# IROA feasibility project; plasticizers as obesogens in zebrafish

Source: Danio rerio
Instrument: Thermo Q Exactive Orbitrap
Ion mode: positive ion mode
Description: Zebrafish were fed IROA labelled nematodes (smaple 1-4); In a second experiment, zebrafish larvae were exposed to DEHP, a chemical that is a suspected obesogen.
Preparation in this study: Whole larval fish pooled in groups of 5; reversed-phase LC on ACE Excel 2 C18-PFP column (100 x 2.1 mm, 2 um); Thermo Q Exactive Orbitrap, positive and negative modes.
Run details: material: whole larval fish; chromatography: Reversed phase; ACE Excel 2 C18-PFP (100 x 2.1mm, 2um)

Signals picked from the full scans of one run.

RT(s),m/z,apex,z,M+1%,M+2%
149,96.159,8.1e5,1,5,-
149,84.960,6.8e5,-,-,-
151,132.102,4.8e7,1,7,-
151,86.096,3.2e6,1,6,-
151,83.060,7.1e5,1,6,-
151,138.122,3.2e7,-,-,-
151,91.113,2.3e6,-,-,-
151,137.118,8.3e5,-,-,-
154,102.034,6.2e5,-,-,-
164,113.034,1.2e6,1,4,3
164,245.076,4.2e5,1,10,2
172,139.050,1.1e6,1,6,-
174,159.969,1.3e6,-,-,-
182,116.107,1.2e6,1,7,-
184,182.067,4.6e5,1,7,-
191,322.076,1.4e6,1,13,3
191,189.521,5.1e5,2,12,-
203,182.081,1.2e7,1,10,1
203,188.101,9.8e6,1,3,1
203,165.054,1.2e6,1,10,-
203,171.075,9.0e5,1,3,1
203,136.076,7.8e5,1,8,-
203,142.096,5.1e5,-,-,-
208,260.072,4.1e5,-,-,-
213,180.051,1.5e6,-,-,-
227,136.041,4.5e5,-,-,-
227,159.044,4.8e5,1,1,-
230,204.133,4.6e5,1,10,-
260,88.023,2.1e6,-,-,-
293,204.122,8.8e5,1,10,1
294,139.982,9.7e5,-,-,-
309,83.022,4.4e5,-,-,-
311,84.960,9.0e5,-,-,-
311,102.970,5.8e5,-,-,-
313,143.996,1.4e6,-,-,-
318,254.088,1.2e6,1,10,1
318,176.040,5.9e5,2,13,-
337,102.034,4.3e5,-,-,-
337,152.070,4.1e5,1,7,-
362,208.047,4.5e5,-,-,-
